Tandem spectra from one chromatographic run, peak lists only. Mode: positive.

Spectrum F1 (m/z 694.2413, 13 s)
ms2 = [
    (425.113, 3),
    (383.104, 3),
    (365.094, 5),
    (355.108, 16),
    (354.107, 100),
    (347.083, 2),
    (346.103, 4),
    (345.102, 24),
    (336.097, 6),
    (305.071, 6),
    (273.082, 9),
    (264.075, 11),
    (255.070, 5),
    (183.049, 3)
]

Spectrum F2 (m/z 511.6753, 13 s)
ms2 = [
    (493.155, 3),
    (367.110, 5),
    (366.109, 15),
    (365.104, 100),
    (347.093, 8),
    (331.090, 3),
    (305.069, 2),
    (271.073, 3),
    (263.058, 4),
    (245.052, 3),
    (204.086, 18),
    (203.050, 4),
    (186.077, 8),
    (185.028, 2),
    (170.090, 20),
    (168.066, 11),
    (144.063, 3),
    (138.056, 27),
    (97.072, 4),
    (96.070, 4)
]

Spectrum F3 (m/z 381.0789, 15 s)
ms2 = [
    (381.080, 100),
    (126.055, 3),
    (116.073, 3),
    (96.043, 4)
]

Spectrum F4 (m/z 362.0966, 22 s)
ms2 = [
    (347.092, 25),
    (321.048, 23),
    (305.088, 18),
    (280.046, 15),
    (279.038, 74),
    (272.066, 22),
    (263.060, 16),
    (262.031, 16),
    (261.029, 72),
    (237.029, 29),
    (219.018, 39),
    (213.009, 15),
    (201.007, 14),
    (200.042, 17),
    (191.039, 100),
    (182.032, 72),
    (177.008, 13),
    (170.997, 22),
    (170.034, 15),
    (167.029, 15),
    (163.059, 25),
    (158.996, 34),
    (145.050, 48),
    (140.984, 15),
    (127.038, 24),
    (98.976, 14),
    (97.031, 41),
    (85.030, 20)
]

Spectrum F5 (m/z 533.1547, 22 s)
ms2 = [
    (423.081, 2),
    (381.069, 4),
    (363.100, 7),
    (363.061, 3),
    (362.096, 100),
    (354.095, 3),
    (353.090, 40),
    (344.084, 12),
    (332.083, 5),
    (322.051, 2),
    (321.049, 12),
    (302.076, 3),
    (281.068, 19),
    (279.038, 9),
    (274.064, 2),
    (273.066, 5),
    (272.064, 46),
    (264.060, 2),
    (263.059, 25),
    (261.028, 8),
    (251.058, 3),
    (242.053, 7),
    (200.043, 26),
    (193.036, 3),
    (191.038, 30),
    (182.032, 16),
    (161.028, 4),
    (97.028, 3)
]

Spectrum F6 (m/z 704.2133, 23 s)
ms2 = [
    (366.109, 6),
    (365.105, 100),
    (363.099, 2),
    (362.096, 28),
    (353.091, 4),
    (325.113, 4),
    (272.065, 3),
    (163.060, 11),
    (145.049, 4)
]

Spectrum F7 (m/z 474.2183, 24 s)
ms2 = [
    (280.097, 6),
    (272.066, 5),
    (222.032, 5),
    (221.014, 5),
    (182.076, 4),
    (163.058, 20),
    (145.046, 10),
    (133.104, 8),
    (133.076, 3),
    (132.102, 100),
    (132.077, 22),
    (129.046, 4),
    (128.106, 4),
    (127.046, 5),
    (87.099, 7),
    (86.098, 21),
    (86.060, 4)
]

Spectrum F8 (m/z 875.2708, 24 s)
ms2 = [
    (533.655, 5),
    (533.154, 12),
    (364.093, 2),
    (363.100, 7),
    (362.097, 100),
    (353.092, 4)
]

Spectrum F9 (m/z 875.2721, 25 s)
ms2 = [
    (533.658, 6),
    (533.152, 12),
    (364.094, 2),
    (363.099, 8),
    (362.096, 100),
    (353.092, 4),
    (272.064, 2)
]

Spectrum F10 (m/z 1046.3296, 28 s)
ms2 = [
    (704.216, 3),
    (534.156, 9),
    (533.655, 19),
    (533.153, 46),
    (366.107, 2),
    (365.106, 19),
    (364.093, 3),
    (363.099, 8),
    (362.096, 100),
    (360.150, 2),
    (343.122, 5),
    (325.111, 5),
    (163.058, 4)
]

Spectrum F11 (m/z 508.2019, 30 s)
ms2 = [
    (366.115, 3),
    (365.104, 14),
    (204.086, 2),
    (167.087, 4),
    (166.086, 57),
    (163.058, 3),
    (149.061, 7),
    (145.050, 3),
    (131.049, 6),
    (121.084, 7),
    (120.081, 100),
    (103.056, 3),
    (85.028, 2)
]

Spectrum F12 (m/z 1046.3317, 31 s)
ms2 = [
    (535.146, 2),
    (534.160, 6),
    (533.656, 15),
    (533.154, 32),
    (365.106, 15),
    (364.098, 3),
    (363.100, 4),
    (362.096, 100),
    (360.152, 2),
    (343.123, 6),
    (325.114, 4),
    (163.059, 3)
]

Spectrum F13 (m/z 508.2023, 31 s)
ms2 = [
    (406.979, 3),
    (366.110, 3),
    (365.104, 21),
    (347.099, 4),
    (337.095, 2),
    (279.040, 3),
    (264.065, 4),
    (263.047, 3),
    (258.132, 3),
    (241.967, 3),
    (203.050, 2),
    (203.024, 2),
    (200.039, 3),
    (193.035, 3),
    (191.041, 3),
    (176.031, 2),
    (167.089, 7),
    (166.086, 47),
    (150.067, 4),
    (149.056, 3),
    (148.072, 3),
    (145.051, 9),
    (132.051, 2),
    (131.048, 3),
    (121.085, 9),
    (120.134, 2),
    (120.081, 100),
    (103.052, 3)
]

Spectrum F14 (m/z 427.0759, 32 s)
ms2 = [
    (362.092, 5),
    (321.047, 31),
    (306.995, 8),
    (297.048, 15),
    (280.044, 10),
    (279.037, 100),
    (263.067, 7),
    (261.027, 49),
    (245.028, 7),
    (237.031, 24),
    (219.016, 17),
    (213.010, 13),
    (203.022, 9),
    (201.007, 12),
    (195.018, 6),
    (194.971, 6),
    (191.020, 6),
    (189.005, 34),
    (185.011, 12),
    (184.001, 6),
    (183.051, 5),
    (179.025, 9),
    (171.002, 9),
    (163.000, 9),
    (161.014, 5),
    (159.001, 6),
    (110.975, 7),
    (98.975, 21)
]

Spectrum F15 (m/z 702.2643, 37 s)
ms2 = [
    (365.105, 15),
    (363.099, 7),
    (362.096, 100),
    (353.091, 20),
    (343.124, 2),
    (326.120, 2),
    (325.112, 11),
    (281.073, 9),
    (272.066, 12),
    (263.059, 5),
    (200.043, 2),
    (191.035, 2),
    (163.060, 24),
    (145.050, 8)
]

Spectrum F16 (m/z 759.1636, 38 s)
ms2 = [
    (759.159, 7),
    (604.154, 11),
    (603.141, 47),
    (492.110, 5),
    (484.272, 5),
    (484.109, 12),
    (483.102, 100),
    (437.058, 10),
    (436.056, 11),
    (435.065, 40),
    (419.049, 16),
    (419.015, 5),
    (418.064, 5),
    (417.042, 20),
    (365.102, 16),
    (353.092, 6),
    (341.019, 6),
    (327.128, 5),
    (323.051, 6),
    (322.060, 8),
    (321.049, 67),
    (303.037, 5),
    (297.050, 8),
    (279.038, 32),
    (261.030, 21),
    (204.086, 5),
    (189.002, 6),
    (140.070, 6)
]

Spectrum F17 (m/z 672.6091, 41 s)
ms2 = [
    (622.016, 7),
    (484.114, 8),
    (463.104, 7),
    (439.538, 6),
    (394.085, 8),
    (381.075, 9),
    (362.095, 100),
    (353.093, 42),
    (344.084, 10),
    (321.047, 20),
    (310.992, 7),
    (281.074, 34),
    (279.046, 7),
    (276.954, 9),
    (272.070, 33),
    (263.061, 22),
    (261.027, 15),
    (251.057, 11),
    (242.053, 7),
    (209.051, 7),
    (200.044, 19),
    (191.036, 29),
    (182.033, 14),
    (174.026, 7),
    (170.994, 7),
    (161.028, 12),
    (158.997, 7),
    (104.109, 8)
]

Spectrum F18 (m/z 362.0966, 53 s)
ms2 = [
    (321.053, 31),
    (305.088, 45),
    (256.890, 32),
    (246.988, 23),
    (245.901, 23),
    (234.998, 29),
    (222.951, 32),
    (201.008, 26),
    (200.041, 31),
    (189.006, 37),
    (182.997, 36),
    (182.033, 100),
    (176.041, 35),
    (171.867, 25),
    (170.047, 28),
    (165.040, 24),
    (164.075, 25),
    (163.114, 36),
    (163.073, 24),
    (161.031, 44),
    (152.986, 26),
    (147.027, 31),
    (140.983, 26),
    (137.015, 32)
]

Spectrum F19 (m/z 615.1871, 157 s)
ms2 = [
    (591.218, 3),
    (554.198, 3),
    (520.073, 3),
    (483.472, 3),
    (457.046, 3),
    (437.173, 3),
    (431.943, 4),
    (406.990, 3),
    (375.011, 3),
    (371.203, 3),
    (342.994, 3),
    (339.221, 3),
    (338.106, 13),
    (337.102, 100),
    (336.989, 3),
    (331.337, 3),
    (329.026, 3),
    (310.020, 3),
    (304.115, 3),
    (302.086, 5),
    (301.070, 15),
    (300.992, 3),
    (231.896, 3),
    (186.024, 3)
]

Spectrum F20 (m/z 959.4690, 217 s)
ms2 = [
    (859.413, 3),
    (859.157, 2),
    (858.906, 4),
    (858.658, 2),
    (858.400, 6),
    (830.625, 2),
    (729.361, 2),
    (712.806, 2),
    (644.013, 2),
    (601.349, 2),
    (401.248, 2),
    (386.255, 3),
    (385.248, 5),
    (287.178, 15),
    (286.175, 100),
    (211.143, 17),
    (197.125, 3),
    (189.121, 5),
    (183.149, 22)
]

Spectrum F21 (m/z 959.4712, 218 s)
ms2 = [
    (872.170, 3),
    (859.419, 4),
    (858.901, 7),
    (858.399, 4),
    (830.375, 6),
    (787.984, 5),
    (761.512, 4),
    (723.223, 3),
    (716.012, 3),
    (693.989, 3),
    (613.038, 4),
    (534.742, 4),
    (528.425, 3),
    (385.253, 7),
    (373.180, 4),
    (337.104, 5),
    (302.174, 4),
    (288.178, 3),
    (287.177, 15),
    (286.176, 100),
    (286.135, 4),
    (273.147, 3),
    (212.150, 4),
    (211.147, 20),
    (189.124, 9),
    (183.147, 28),
    (171.110, 4),
    (86.095, 4)
]

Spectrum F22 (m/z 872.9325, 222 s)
ms2 = [
    (815.484, 6),
    (742.880, 6),
    (728.393, 7),
    (688.386, 5),
    (565.892, 5),
    (521.781, 6),
    (428.210, 15),
    (427.206, 7),
    (386.255, 6),
    (385.252, 8),
    (370.708, 5),
    (327.171, 10),
    (287.179, 25),
    (286.176, 100),
    (244.091, 14),
    (240.133, 7),
    (227.065, 7),
    (216.101, 6),
    (211.142, 43),
    (189.119, 12),
    (185.128, 15),
    (183.149, 50),
    (172.107, 8),
    (169.132, 10),
    (158.137, 8),
    (157.133, 82),
    (129.103, 16),
    (86.095, 10)
]

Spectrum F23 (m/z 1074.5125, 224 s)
ms2 = [
    (1049.524, 7),
    (1016.482, 4),
    (1008.509, 6),
    (979.465, 6),
    (940.778, 7),
    (902.411, 4),
    (899.514, 4),
    (887.920, 4),
    (845.696, 4),
    (830.569, 5),
    (775.320, 5),
    (688.781, 4),
    (677.348, 4),
    (433.163, 6),
    (391.139, 5),
    (386.257, 4),
    (385.243, 10),
    (288.180, 6),
    (287.179, 16),
    (286.175, 100),
    (270.274, 5),
    (258.114, 4),
    (213.150, 3),
    (211.145, 20),
    (189.119, 6),
    (187.030, 4),
    (183.147, 11),
    (86.098, 5)
]

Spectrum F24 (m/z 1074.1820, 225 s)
ms2 = [
    (987.455, 5),
    (979.465, 4),
    (978.791, 11),
    (940.089, 4),
    (904.370, 5),
    (902.394, 5),
    (896.725, 5),
    (896.077, 6),
    (887.761, 6),
    (875.423, 5),
    (812.355, 6),
    (775.006, 9),
    (745.296, 5),
    (547.306, 4),
    (535.229, 5),
    (365.210, 5),
    (356.227, 4),
    (337.110, 4),
    (287.178, 9),
    (286.177, 100),
    (284.156, 5),
    (244.157, 5),
    (211.143, 23),
    (197.125, 5),
    (189.121, 9),
    (184.158, 6),
    (183.152, 27),
    (86.098, 5)
]

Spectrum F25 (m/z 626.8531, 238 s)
ms2 = [
    (624.038, 100),
    (623.036, 36),
    (602.013, 6),
    (559.013, 6),
    (557.069, 5),
    (542.010, 9),
    (541.006, 12),
    (477.991, 7),
    (470.930, 6),
    (460.017, 5),
    (457.144, 6),
    (452.400, 7),
    (433.033, 7),
    (431.129, 6),
    (395.977, 7),
    (387.065, 5),
    (368.874, 7),
    (310.213, 6),
    (298.100, 6),
    (296.200, 6),
    (279.051, 7),
    (267.162, 5),
    (250.991, 7),
    (246.918, 6),
    (230.908, 6),
    (230.114, 6),
    (220.961, 7),
    (197.122, 5)
]

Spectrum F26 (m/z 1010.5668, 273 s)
ms2 = [
    (862.479, 49),
    (735.469, 22),
    (729.401, 33),
    (679.411, 27),
    (622.389, 32),
    (572.328, 67),
    (566.332, 20),
    (519.264, 20),
    (509.306, 37),
    (448.230, 22),
    (426.234, 43),
    (415.251, 22),
    (396.223, 52),
    (365.210, 20),
    (325.187, 100),
    (298.176, 40),
    (282.182, 24),
    (280.164, 39),
    (268.167, 29),
    (230.113, 39),
    (211.144, 39),
    (205.116, 63),
    (197.128, 70),
    (183.151, 41),
    (169.132, 68),
    (143.116, 22),
    (136.076, 21),
    (110.072, 24)
]

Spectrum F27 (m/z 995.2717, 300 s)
ms2 = [
    (698.379, 11),
    (663.371, 11),
    (629.322, 11),
    (624.373, 20),
    (511.285, 13),
    (473.234, 12),
    (470.244, 19),
    (462.240, 10),
    (453.241, 13),
    (436.260, 21),
    (422.237, 12),
    (410.238, 13),
    (367.232, 26),
    (342.186, 9),
    (340.168, 10),
    (339.203, 15),
    (324.177, 11),
    (323.172, 21),
    (309.160, 12),
    (261.125, 10),
    (227.119, 20),
    (226.118, 100),
    (217.134, 10),
    (211.146, 38),
    (197.128, 11),
    (183.148, 34),
    (110.071, 15),
    (101.073, 10)
]

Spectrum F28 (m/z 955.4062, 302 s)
ms2 = [
    (889.532, 14),
    (716.357, 20),
    (697.370, 19),
    (629.318, 18),
    (625.380, 15),
    (624.377, 32),
    (470.244, 15),
    (452.285, 14),
    (440.247, 20),
    (436.253, 22),
    (410.237, 22),
    (408.261, 18),
    (354.175, 26),
    (340.183, 17),
    (337.145, 15),
    (325.220, 18),
    (323.174, 31),
    (282.180, 16),
    (245.130, 16),
    (233.129, 26),
    (226.154, 16),
    (226.118, 100),
    (211.142, 44),
    (198.120, 26),
    (197.127, 25),
    (183.147, 57),
    (115.085, 16),
    (101.071, 28)
]

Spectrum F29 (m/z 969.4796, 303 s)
ms2 = [
    (697.368, 15),
    (579.347, 16),
    (566.319, 19),
    (565.310, 16),
    (535.313, 15),
    (483.290, 17),
    (452.280, 15),
    (440.247, 16),
    (436.259, 24),
    (421.272, 14),
    (356.203, 14),
    (354.175, 17),
    (339.199, 17),
    (327.171, 15),
    (323.169, 18),
    (316.153, 14),
    (309.152, 15),
    (295.181, 16),
    (252.111, 15),
    (227.121, 16),
    (226.157, 28),
    (226.118, 100),
    (211.144, 54),
    (198.122, 29),
    (183.149, 44),
    (181.097, 19),
    (120.082, 15),
    (101.070, 18)
]

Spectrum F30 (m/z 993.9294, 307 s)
ms2 = [
    (729.398, 12),
    (697.368, 13),
    (648.434, 16),
    (624.369, 24),
    (604.328, 14),
    (598.303, 19),
    (566.329, 16),
    (470.233, 16),
    (453.243, 22),
    (452.281, 16),
    (436.249, 23),
    (354.175, 19),
    (327.167, 16),
    (324.229, 15),
    (324.172, 18),
    (323.172, 17),
    (268.162, 27),
    (261.121, 20),
    (227.121, 16),
    (226.154, 16),
    (226.118, 100),
    (217.130, 15),
    (212.140, 13),
    (211.145, 29),
    (207.089, 12),
    (198.121, 16),
    (183.149, 49),
    (169.132, 15)
]

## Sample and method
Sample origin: Homo sapiens
Instrument: maXis
Study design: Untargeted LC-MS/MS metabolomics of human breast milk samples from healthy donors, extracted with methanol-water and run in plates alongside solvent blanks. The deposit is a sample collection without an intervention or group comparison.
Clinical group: healthy
Material: breast milk
Extract: methanol-water (4:1)
Method: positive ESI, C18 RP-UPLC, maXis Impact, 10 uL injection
